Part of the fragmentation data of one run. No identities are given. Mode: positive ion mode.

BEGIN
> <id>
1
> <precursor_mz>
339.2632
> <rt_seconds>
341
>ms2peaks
228.051(1.000)
180.106(0.318)
147.119(0.083)
229.051(0.083)
222.008(0.081)
300.044(0.080)
133.107(0.079)
109.106(0.069)
282.027(0.065)
242.075(0.064)
181.109(0.064)
256.048(0.061)
230.057(0.059)
121.106(0.057)
159.123(0.057)
210.047(0.057)
222.046(0.056)
171.123(0.054)
264.021(0.052)
215.185(0.047)
END

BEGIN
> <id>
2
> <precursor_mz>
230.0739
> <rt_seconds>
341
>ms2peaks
202.036(1.000)
169.056(0.390)
158.065(0.366)
174.040(0.213)
130.033(0.190)
197.087(0.112)
215.042(0.108)
170.064(0.079)
202.072(0.077)
203.038(0.069)
147.030(0.061)
115.058(0.055)
184.079(0.055)
130.070(0.055)
156.086(0.054)
196.081(0.049)
140.056(0.048)
143.054(0.045)
204.034(0.041)
184.023(0.039)
168.083(0.038)
186.041(0.036)
175.044(0.034)
END

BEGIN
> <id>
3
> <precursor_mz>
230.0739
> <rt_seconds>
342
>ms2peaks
202.036(1.000)
169.056(0.496)
158.065(0.448)
174.041(0.275)
130.034(0.189)
156.085(0.091)
197.085(0.081)
203.039(0.078)
202.071(0.068)
215.043(0.067)
170.063(0.058)
184.079(0.050)
115.060(0.047)
143.053(0.047)
128.068(0.040)
141.074(0.039)
154.071(0.038)
147.029(0.037)
130.073(0.035)
168.085(0.034)
140.054(0.033)
204.037(0.031)
186.041(0.031)
END

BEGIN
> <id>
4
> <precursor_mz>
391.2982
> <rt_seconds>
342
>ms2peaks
355.265(1.000)
159.122(0.530)
327.269(0.493)
147.121(0.434)
161.137(0.400)
133.105(0.382)
309.261(0.354)
215.183(0.334)
337.255(0.305)
373.275(0.304)
145.106(0.288)
213.168(0.271)
201.167(0.265)
135.121(0.261)
199.152(0.254)
356.270(0.233)
353.251(0.209)
105.075(0.202)
173.136(0.175)
121.107(0.169)
187.151(0.168)
335.241(0.166)
107.090(0.164)
247.171(0.148)
119.090(0.147)
109.107(0.146)
175.151(0.144)
109.069(0.129)
END

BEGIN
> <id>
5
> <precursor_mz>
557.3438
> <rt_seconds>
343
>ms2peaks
335.224(1.000)
85.034(0.444)
144.107(0.284)
336.227(0.246)
130.091(0.240)
467.270(0.166)
131.074(0.165)
380.284(0.132)
274.113(0.125)
164.043(0.119)
121.105(0.114)
449.263(0.101)
555.324(0.098)
122.032(0.097)
148.102(0.091)
242.140(0.088)
191.183(0.088)
495.264(0.084)
135.084(0.083)
396.314(0.080)
233.196(0.076)
427.321(0.070)
428.272(0.068)
243.149(0.067)
145.110(0.066)
130.055(0.064)
431.244(0.063)
251.205(0.062)
END

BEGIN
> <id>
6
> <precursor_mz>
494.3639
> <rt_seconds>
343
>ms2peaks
333.245(1.000)
123.049(0.865)
85.034(0.457)
334.247(0.254)
435.276(0.242)
305.251(0.196)
144.106(0.125)
436.280(0.078)
306.257(0.059)
124.052(0.051)
163.079(0.049)
149.100(0.046)
449.257(0.038)
351.256(0.038)
335.251(0.035)
137.064(0.035)
149.063(0.033)
333.190(0.031)
END

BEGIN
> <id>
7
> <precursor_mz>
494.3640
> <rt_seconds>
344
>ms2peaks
123.049(1.000)
333.245(0.985)
85.034(0.576)
334.248(0.258)
435.276(0.209)
305.249(0.201)
144.106(0.168)
124.052(0.088)
436.281(0.072)
149.100(0.057)
306.253(0.055)
163.079(0.050)
149.064(0.047)
137.064(0.040)
335.250(0.037)
351.256(0.035)
86.037(0.034)
189.132(0.032)
165.095(0.032)
END

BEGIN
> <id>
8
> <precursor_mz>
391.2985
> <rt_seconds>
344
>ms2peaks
355.266(1.000)
159.121(0.680)
147.121(0.268)
133.105(0.266)
373.276(0.263)
199.152(0.263)
161.137(0.261)
356.268(0.241)
145.106(0.236)
213.167(0.204)
135.122(0.185)
105.074(0.169)
173.137(0.169)
337.255(0.166)
187.152(0.164)
353.248(0.155)
131.090(0.153)
327.273(0.147)
215.184(0.137)
185.137(0.124)
107.090(0.123)
121.107(0.122)
319.243(0.118)
201.169(0.117)
309.259(0.117)
119.090(0.111)
175.153(0.107)
143.089(0.099)
END

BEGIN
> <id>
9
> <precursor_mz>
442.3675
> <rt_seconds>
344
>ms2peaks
85.034(1.000)
144.106(0.249)
149.100(0.227)
95.091(0.117)
189.134(0.113)
147.121(0.104)
121.106(0.089)
109.105(0.074)
83.090(0.073)
133.107(0.070)
135.121(0.070)
175.153(0.068)
107.091(0.065)
86.036(0.061)
263.241(0.059)
81.077(0.058)
105.075(0.057)
119.090(0.056)
149.137(0.055)
365.271(0.054)
93.075(0.053)
163.152(0.047)
161.136(0.046)
97.107(0.045)
213.165(0.045)
283.194(0.041)
245.228(0.041)
151.118(0.040)
END

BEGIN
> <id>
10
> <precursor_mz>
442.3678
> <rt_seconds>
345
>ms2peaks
85.034(1.000)
149.100(0.391)
144.107(0.269)
189.129(0.138)
145.106(0.138)
147.121(0.107)
121.106(0.105)
109.105(0.101)
133.106(0.096)
95.090(0.093)
119.090(0.081)
263.239(0.075)
159.122(0.069)
123.122(0.065)
135.120(0.059)
161.136(0.059)
97.107(0.058)
105.074(0.057)
83.090(0.056)
150.103(0.056)
86.038(0.053)
151.116(0.053)
149.135(0.052)
427.320(0.050)
203.147(0.049)
107.090(0.045)
365.277(0.044)
175.150(0.044)
END

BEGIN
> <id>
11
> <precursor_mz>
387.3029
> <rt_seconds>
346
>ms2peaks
159.122(1.000)
369.282(0.936)
147.120(0.766)
161.137(0.733)
133.106(0.447)
337.255(0.399)
145.107(0.399)
213.167(0.399)
135.120(0.391)
157.106(0.371)
173.137(0.371)
199.151(0.368)
119.091(0.362)
105.075(0.345)
149.137(0.300)
187.153(0.289)
177.130(0.280)
109.107(0.279)
355.267(0.277)
95.091(0.274)
121.105(0.271)
171.120(0.255)
185.137(0.250)
201.170(0.230)
195.140(0.226)
131.092(0.215)
107.091(0.209)
239.184(0.208)
END

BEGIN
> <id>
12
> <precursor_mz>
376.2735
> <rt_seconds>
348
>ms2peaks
292.204(1.000)
302.190(0.958)
209.132(0.584)
293.190(0.538)
357.281(0.385)
275.178(0.286)
218.132(0.229)
147.121(0.195)
161.136(0.154)
303.193(0.153)
149.137(0.147)
201.168(0.141)
208.148(0.136)
358.286(0.136)
135.121(0.134)
107.091(0.116)
133.105(0.108)
215.184(0.106)
358.254(0.102)
109.105(0.092)
121.106(0.092)
261.188(0.087)
125.076(0.082)
243.214(0.078)
294.191(0.077)
119.090(0.076)
187.152(0.075)
210.135(0.074)
END

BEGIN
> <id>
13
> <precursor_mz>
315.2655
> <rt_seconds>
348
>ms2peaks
95.091(1.000)
109.106(0.692)
81.076(0.634)
121.106(0.552)
261.224(0.408)
279.235(0.391)
107.090(0.352)
135.121(0.338)
93.075(0.325)
123.122(0.312)
133.106(0.247)
147.122(0.237)
149.136(0.228)
161.137(0.223)
105.075(0.202)
145.106(0.195)
139.116(0.187)
119.090(0.177)
79.060(0.167)
131.090(0.166)
67.061(0.161)
137.137(0.156)
91.060(0.151)
97.070(0.141)
173.127(0.141)
159.122(0.136)
155.111(0.135)
97.107(0.128)
END

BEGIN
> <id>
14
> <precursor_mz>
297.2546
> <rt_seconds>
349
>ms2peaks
95.091(1.000)
81.076(0.708)
93.075(0.593)
109.106(0.544)
107.091(0.456)
121.106(0.430)
79.060(0.380)
135.122(0.324)
133.106(0.298)
147.122(0.259)
105.074(0.248)
279.234(0.229)
123.121(0.228)
261.225(0.225)
161.136(0.211)
119.090(0.203)
67.061(0.197)
125.102(0.192)
151.115(0.180)
137.136(0.173)
149.137(0.171)
97.106(0.161)
145.106(0.150)
159.122(0.149)
131.091(0.146)
91.060(0.140)
83.092(0.131)
69.077(0.123)
END

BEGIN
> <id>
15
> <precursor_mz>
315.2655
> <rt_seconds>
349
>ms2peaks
95.091(1.000)
109.106(0.762)
81.075(0.712)
121.106(0.646)
93.076(0.416)
279.236(0.410)
261.225(0.409)
135.121(0.344)
107.091(0.332)
149.137(0.260)
123.122(0.248)
133.105(0.236)
147.122(0.227)
161.136(0.218)
79.060(0.217)
119.091(0.211)
139.115(0.177)
105.075(0.173)
131.090(0.169)
67.061(0.163)
159.122(0.159)
173.134(0.159)
145.105(0.133)
91.060(0.128)
243.213(0.122)
97.106(0.121)
97.070(0.116)
137.136(0.103)
END

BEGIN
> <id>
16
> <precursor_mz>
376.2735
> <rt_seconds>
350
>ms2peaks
357.282(1.000)
147.122(0.698)
161.137(0.495)
135.121(0.429)
292.204(0.400)
149.137(0.398)
133.106(0.390)
302.190(0.383)
201.167(0.363)
95.091(0.337)
119.091(0.326)
358.285(0.323)
107.090(0.315)
121.106(0.308)
215.182(0.290)
261.189(0.264)
109.106(0.253)
105.075(0.234)
159.122(0.225)
209.133(0.219)
175.152(0.210)
229.199(0.199)
195.143(0.198)
145.106(0.187)
243.212(0.183)
293.191(0.178)
163.152(0.156)
187.153(0.152)
END

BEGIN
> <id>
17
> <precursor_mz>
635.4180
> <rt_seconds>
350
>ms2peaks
563.378(1.000)
564.380(0.321)
565.385(0.055)
END

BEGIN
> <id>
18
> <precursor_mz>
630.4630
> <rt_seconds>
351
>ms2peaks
131.075(1.000)
563.379(0.346)
103.081(0.116)
189.115(0.100)
132.079(0.087)
117.096(0.076)
175.139(0.062)
247.159(0.059)
305.200(0.034)
END

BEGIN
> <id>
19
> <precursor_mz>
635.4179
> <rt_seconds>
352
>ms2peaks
563.378(1.000)
564.382(0.339)
565.388(0.054)
131.075(0.036)
END

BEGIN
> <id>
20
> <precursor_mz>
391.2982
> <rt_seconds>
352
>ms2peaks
309.260(1.000)
355.266(0.582)
145.106(0.530)
337.256(0.250)
310.264(0.232)
199.152(0.216)
215.183(0.216)
149.137(0.205)
213.168(0.168)
201.167(0.164)
147.121(0.163)
356.270(0.145)
161.138(0.125)
159.122(0.124)
227.182(0.116)
319.245(0.097)
133.105(0.097)
245.157(0.088)
107.090(0.088)
373.276(0.084)
187.152(0.084)
121.105(0.072)
146.109(0.069)
173.135(0.067)
109.107(0.063)
227.147(0.062)
185.136(0.061)
119.090(0.060)
END

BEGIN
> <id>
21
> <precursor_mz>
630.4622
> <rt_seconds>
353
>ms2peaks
131.075(1.000)
563.377(0.546)
103.080(0.175)
189.116(0.134)
117.095(0.104)
132.077(0.089)
175.138(0.043)
247.158(0.043)
630.456(0.032)
613.418(0.031)
END

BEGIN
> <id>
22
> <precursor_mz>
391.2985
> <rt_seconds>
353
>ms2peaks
309.260(1.000)
145.106(0.620)
355.266(0.507)
199.152(0.254)
310.263(0.244)
149.137(0.241)
337.255(0.211)
215.183(0.210)
147.121(0.206)
201.167(0.187)
213.167(0.165)
159.121(0.161)
356.270(0.137)
227.183(0.124)
107.091(0.118)
133.105(0.118)
161.137(0.105)
245.156(0.103)
121.106(0.092)
187.152(0.089)
319.245(0.087)
119.090(0.086)
105.074(0.078)
185.136(0.077)
373.276(0.076)
135.121(0.070)
173.136(0.069)
95.091(0.067)
END

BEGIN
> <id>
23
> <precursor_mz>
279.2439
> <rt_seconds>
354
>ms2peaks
235.002(1.000)
177.015(0.333)
229.157(0.319)
224.128(0.232)
161.137(0.149)
193.979(0.148)
95.091(0.144)
225.136(0.142)
109.107(0.142)
121.106(0.133)
220.152(0.131)
147.122(0.124)
215.124(0.117)
135.122(0.116)
107.091(0.116)
233.135(0.113)
238.161(0.108)
133.106(0.106)
211.147(0.102)
169.075(0.098)
231.093(0.080)
93.076(0.074)
236.006(0.072)
196.098(0.072)
206.119(0.070)
247.165(0.066)
105.074(0.064)
81.075(0.062)
END

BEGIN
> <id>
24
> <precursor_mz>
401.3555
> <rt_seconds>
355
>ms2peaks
383.334(1.000)
161.137(0.581)
147.121(0.542)
149.137(0.493)
135.121(0.476)
201.168(0.390)
133.105(0.376)
121.105(0.359)
215.182(0.347)
175.152(0.338)
365.322(0.321)
203.183(0.310)
127.116(0.293)
189.167(0.290)
107.091(0.282)
159.121(0.272)
163.152(0.262)
109.106(0.250)
145.106(0.250)
384.336(0.247)
243.215(0.233)
173.136(0.229)
119.090(0.207)
297.261(0.198)
123.122(0.196)
187.152(0.188)
229.198(0.185)
95.090(0.178)
END

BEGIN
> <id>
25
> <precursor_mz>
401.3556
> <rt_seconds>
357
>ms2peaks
383.333(1.000)
161.137(0.655)
147.121(0.604)
135.122(0.549)
201.168(0.478)
107.091(0.372)
121.106(0.361)
365.322(0.339)
133.106(0.326)
149.136(0.321)
175.152(0.312)
215.183(0.309)
159.122(0.295)
109.107(0.293)
163.152(0.266)
189.168(0.250)
203.184(0.247)
187.151(0.239)
119.091(0.235)
384.336(0.230)
177.169(0.202)
243.215(0.201)
95.091(0.199)
297.262(0.198)
127.116(0.188)
123.121(0.188)
255.213(0.186)
145.105(0.184)
END

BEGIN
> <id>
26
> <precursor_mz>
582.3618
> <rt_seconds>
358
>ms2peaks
146.065(1.000)
192.069(0.742)
174.058(0.559)
355.268(0.131)
147.068(0.124)
481.327(0.081)
193.072(0.079)
579.357(0.067)
353.247(0.059)
155.088(0.053)
579.327(0.049)
109.108(0.047)
582.369(0.041)
162.061(0.041)
377.150(0.040)
119.090(0.037)
580.368(0.037)
483.345(0.037)
149.136(0.036)
190.051(0.036)
242.117(0.036)
337.252(0.036)
213.164(0.035)
187.153(0.035)
159.119(0.030)
175.066(0.030)
209.138(0.030)
191.149(0.030)
END

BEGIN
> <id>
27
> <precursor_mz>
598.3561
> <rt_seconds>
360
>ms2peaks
162.059(1.000)
208.064(0.897)
355.265(0.613)
190.054(0.566)
146.065(0.169)
356.269(0.136)
209.067(0.121)
163.062(0.095)
191.057(0.068)
462.271(0.047)
337.255(0.045)
245.157(0.044)
END

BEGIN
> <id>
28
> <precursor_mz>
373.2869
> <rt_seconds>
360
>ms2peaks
355.266(1.000)
159.121(0.241)
337.256(0.237)
213.168(0.210)
145.106(0.194)
161.137(0.184)
119.091(0.171)
356.269(0.170)
147.122(0.168)
107.090(0.162)
268.265(0.151)
133.106(0.150)
199.152(0.139)
261.188(0.131)
95.091(0.122)
173.135(0.118)
227.182(0.110)
109.106(0.108)
121.106(0.103)
157.107(0.103)
185.137(0.103)
81.076(0.100)
247.172(0.096)
135.119(0.095)
259.172(0.092)
171.121(0.085)
187.154(0.083)
241.200(0.080)
END

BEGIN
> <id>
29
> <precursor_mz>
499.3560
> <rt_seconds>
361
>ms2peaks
497.324(1.000)
367.218(0.373)
353.202(0.287)
385.231(0.218)
149.137(0.191)
368.219(0.189)
121.106(0.184)
479.317(0.181)
377.207(0.180)
149.099(0.174)
462.272(0.142)
93.076(0.132)
133.106(0.132)
165.096(0.131)
227.182(0.130)
95.090(0.128)
349.207(0.125)
109.106(0.121)
107.090(0.118)
147.121(0.117)
151.082(0.112)
191.112(0.111)
497.240(0.110)
335.192(0.104)
161.100(0.101)
123.049(0.100)
369.223(0.100)
354.199(0.092)
END

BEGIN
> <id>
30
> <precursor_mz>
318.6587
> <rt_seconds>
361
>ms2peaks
282.032(1.000)
256.052(0.361)
264.022(0.340)
222.011(0.250)
238.041(0.219)
220.031(0.178)
254.036(0.167)
147.121(0.146)
202.021(0.144)
204.001(0.133)
159.124(0.123)
133.107(0.122)
300.045(0.117)
228.058(0.115)
119.091(0.108)
165.095(0.107)
105.075(0.105)
145.107(0.102)
109.107(0.102)
210.046(0.098)
246.011(0.096)
121.106(0.093)
240.022(0.090)
95.091(0.090)
254.201(0.089)
283.038(0.088)
81.074(0.078)
173.140(0.078)
END

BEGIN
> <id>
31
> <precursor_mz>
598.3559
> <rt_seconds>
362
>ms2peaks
162.059(1.000)
208.064(0.874)
355.265(0.739)
190.054(0.637)
146.064(0.357)
356.269(0.204)
209.067(0.117)
163.063(0.096)
191.057(0.089)
245.156(0.056)
147.067(0.052)
337.254(0.051)
462.266(0.042)
297.126(0.032)
213.168(0.031)
END

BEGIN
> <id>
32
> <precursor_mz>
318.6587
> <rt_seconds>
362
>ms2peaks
282.031(1.000)
264.020(0.508)
238.043(0.288)
256.053(0.287)
222.011(0.227)
202.022(0.161)
283.037(0.151)
300.042(0.146)
210.050(0.143)
220.032(0.136)
246.011(0.115)
192.036(0.105)
199.153(0.105)
254.039(0.103)
213.166(0.100)
145.106(0.088)
187.150(0.087)
93.074(0.082)
236.027(0.082)
119.092(0.081)
159.119(0.081)
204.003(0.080)
121.104(0.079)
133.106(0.079)
157.104(0.077)
228.059(0.076)
227.183(0.073)
197.136(0.066)
END

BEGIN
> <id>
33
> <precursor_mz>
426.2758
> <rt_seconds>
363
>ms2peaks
285.247(1.000)
254.253(0.204)
286.248(0.145)
149.102(0.108)
159.122(0.089)
151.080(0.083)
95.091(0.077)
211.209(0.073)
133.106(0.056)
155.014(0.054)
157.106(0.051)
135.121(0.045)
109.106(0.043)
123.048(0.043)
173.136(0.042)
107.091(0.040)
147.122(0.036)
411.327(0.035)
81.076(0.034)
98.989(0.034)
175.154(0.034)
203.183(0.034)
119.090(0.031)
161.136(0.031)
END

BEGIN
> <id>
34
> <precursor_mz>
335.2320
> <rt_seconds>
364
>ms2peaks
151.080(1.000)
135.121(0.074)
152.084(0.060)
333.204(0.047)
END

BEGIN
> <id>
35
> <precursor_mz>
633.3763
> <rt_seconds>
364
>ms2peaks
144.107(1.000)
130.091(0.976)
85.033(0.834)
563.379(0.751)
411.255(0.570)
274.115(0.535)
122.032(0.424)
131.090(0.383)
164.042(0.377)
456.310(0.328)
119.091(0.267)
183.070(0.251)
472.344(0.240)
145.107(0.237)
243.151(0.236)
148.101(0.233)
157.106(0.219)
121.106(0.194)
95.090(0.192)
412.263(0.186)
504.317(0.180)
93.075(0.172)
130.054(0.165)
129.074(0.162)
159.122(0.162)
457.314(0.151)
109.106(0.143)
84.087(0.142)
END

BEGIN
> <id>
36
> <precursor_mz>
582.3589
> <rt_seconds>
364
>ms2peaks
146.064(1.000)
192.070(0.630)
174.059(0.540)
355.266(0.130)
147.068(0.105)
193.072(0.081)
162.059(0.050)
175.062(0.047)
208.065(0.043)
337.257(0.033)
356.268(0.031)
END

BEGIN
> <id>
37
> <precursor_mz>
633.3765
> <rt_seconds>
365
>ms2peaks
85.034(1.000)
130.091(0.875)
144.107(0.699)
563.379(0.681)
411.257(0.381)
131.091(0.338)
274.114(0.328)
91.060(0.268)
164.043(0.241)
145.106(0.233)
133.106(0.224)
183.070(0.219)
119.090(0.192)
122.032(0.188)
504.318(0.184)
105.076(0.180)
130.054(0.171)
456.311(0.161)
93.075(0.157)
81.076(0.156)
121.106(0.156)
143.091(0.155)
564.383(0.154)
129.074(0.153)
243.149(0.150)
95.091(0.146)
472.343(0.145)
159.122(0.145)
END

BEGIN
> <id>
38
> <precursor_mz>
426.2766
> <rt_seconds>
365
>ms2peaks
285.246(1.000)
286.250(0.310)
109.106(0.227)
161.137(0.181)
175.118(0.170)
149.101(0.167)
151.080(0.167)
213.168(0.164)
135.084(0.159)
254.250(0.151)
147.120(0.144)
123.048(0.123)
145.108(0.120)
121.106(0.120)
105.075(0.119)
173.137(0.106)
255.217(0.105)
189.132(0.103)
133.107(0.099)
253.195(0.087)
409.312(0.087)
131.089(0.084)
107.091(0.082)
161.098(0.081)
227.182(0.081)
199.150(0.075)
159.125(0.074)
135.123(0.073)
END

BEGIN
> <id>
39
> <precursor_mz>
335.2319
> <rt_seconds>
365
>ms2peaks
151.080(1.000)
191.111(0.153)
177.097(0.123)
152.082(0.090)
123.086(0.072)
135.119(0.047)
93.077(0.042)
165.096(0.041)
333.206(0.034)
81.075(0.033)
163.079(0.031)
109.070(0.031)
131.088(0.030)
END

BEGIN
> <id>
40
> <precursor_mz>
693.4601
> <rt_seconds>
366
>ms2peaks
621.421(1.000)
622.421(0.320)
131.075(0.093)
623.427(0.067)
END

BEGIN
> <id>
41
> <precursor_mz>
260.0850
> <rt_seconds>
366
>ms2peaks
245.054(1.000)
203.043(0.226)
216.051(0.173)
246.057(0.123)
230.030(0.098)
200.074(0.068)
175.049(0.066)
247.051(0.050)
228.051(0.047)
212.073(0.043)
204.049(0.038)
159.072(0.033)
END

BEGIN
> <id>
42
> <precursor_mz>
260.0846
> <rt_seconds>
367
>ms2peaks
245.054(1.000)
203.044(0.261)
216.052(0.193)
246.057(0.111)
230.031(0.110)
175.049(0.073)
200.073(0.054)
159.072(0.053)
212.075(0.049)
217.057(0.045)
247.051(0.043)
228.052(0.043)
204.048(0.041)
158.064(0.036)
184.079(0.034)
END

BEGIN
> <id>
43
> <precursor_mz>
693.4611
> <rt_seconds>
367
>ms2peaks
621.420(1.000)
622.421(0.299)
623.429(0.077)
131.076(0.072)
END

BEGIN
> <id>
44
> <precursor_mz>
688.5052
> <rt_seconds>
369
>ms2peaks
131.075(1.000)
621.420(0.238)
103.080(0.135)
189.117(0.133)
117.096(0.082)
175.138(0.078)
247.157(0.063)
132.077(0.048)
END

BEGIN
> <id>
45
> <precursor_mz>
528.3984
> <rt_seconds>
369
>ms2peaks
142.031(1.000)
184.080(0.344)
269.167(0.147)
429.207(0.088)
297.162(0.082)
411.199(0.059)
109.107(0.055)
447.211(0.045)
81.075(0.042)
185.083(0.038)
121.106(0.035)
END

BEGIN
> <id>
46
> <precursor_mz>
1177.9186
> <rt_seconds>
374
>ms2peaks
357.282(1.000)
358.285(0.259)
375.292(0.173)
785.593(0.111)
786.597(0.060)
339.272(0.051)
376.296(0.045)
359.288(0.039)
END

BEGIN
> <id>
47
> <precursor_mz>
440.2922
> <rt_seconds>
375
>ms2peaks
299.261(1.000)
300.264(0.211)
268.266(0.149)
149.102(0.084)
155.016(0.048)
109.106(0.039)
185.136(0.037)
123.122(0.033)
189.131(0.032)
147.120(0.031)
END

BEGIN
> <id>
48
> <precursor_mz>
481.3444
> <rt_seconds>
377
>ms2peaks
306.282(1.000)
307.285(0.330)
397.273(0.213)
149.100(0.140)
398.277(0.085)
191.109(0.076)
313.214(0.066)
189.132(0.062)
437.271(0.048)
308.289(0.040)
184.078(0.038)
137.136(0.037)
479.278(0.037)
123.122(0.032)
341.209(0.032)
121.107(0.031)
END

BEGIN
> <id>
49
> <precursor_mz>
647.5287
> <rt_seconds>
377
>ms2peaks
279.235(1.000)
297.246(0.278)
261.224(0.206)
280.239(0.203)
298.250(0.071)
95.091(0.051)
123.122(0.049)
137.137(0.047)
262.226(0.045)
109.106(0.042)
243.214(0.038)
315.261(0.037)
135.124(0.035)
121.107(0.033)
209.156(0.033)
END

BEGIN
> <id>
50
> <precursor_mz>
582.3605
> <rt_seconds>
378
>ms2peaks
146.064(1.000)
192.069(0.881)
355.266(0.699)
174.059(0.646)
356.269(0.186)
193.073(0.113)
147.068(0.089)
175.062(0.084)
245.158(0.046)
END

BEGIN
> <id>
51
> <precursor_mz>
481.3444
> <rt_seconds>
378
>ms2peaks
306.283(1.000)
149.100(0.477)
397.275(0.458)
307.285(0.339)
189.132(0.334)
479.280(0.154)
184.076(0.139)
398.272(0.136)
151.082(0.129)
463.322(0.111)
147.118(0.096)
409.344(0.089)
191.108(0.087)
159.121(0.086)
149.139(0.082)
165.093(0.079)
150.105(0.077)
163.153(0.071)
119.091(0.071)
437.271(0.067)
211.134(0.067)
145.104(0.062)
135.122(0.061)
END

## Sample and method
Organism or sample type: Mus musculus
Mass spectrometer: impact
Preparation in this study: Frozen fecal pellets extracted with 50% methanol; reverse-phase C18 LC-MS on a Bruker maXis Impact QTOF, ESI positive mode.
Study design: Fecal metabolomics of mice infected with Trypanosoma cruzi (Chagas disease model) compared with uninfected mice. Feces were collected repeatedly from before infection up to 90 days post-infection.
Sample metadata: method: LC-MS C18 positive ESI, maXis Impact; health: healthy; material: feces; infection phase: post; latitude and longitude as deposited: 32.84 N, 117.26 W; extract: 50% methanol; treatment: uninfected control; time: day 35 post-infection
MassIVE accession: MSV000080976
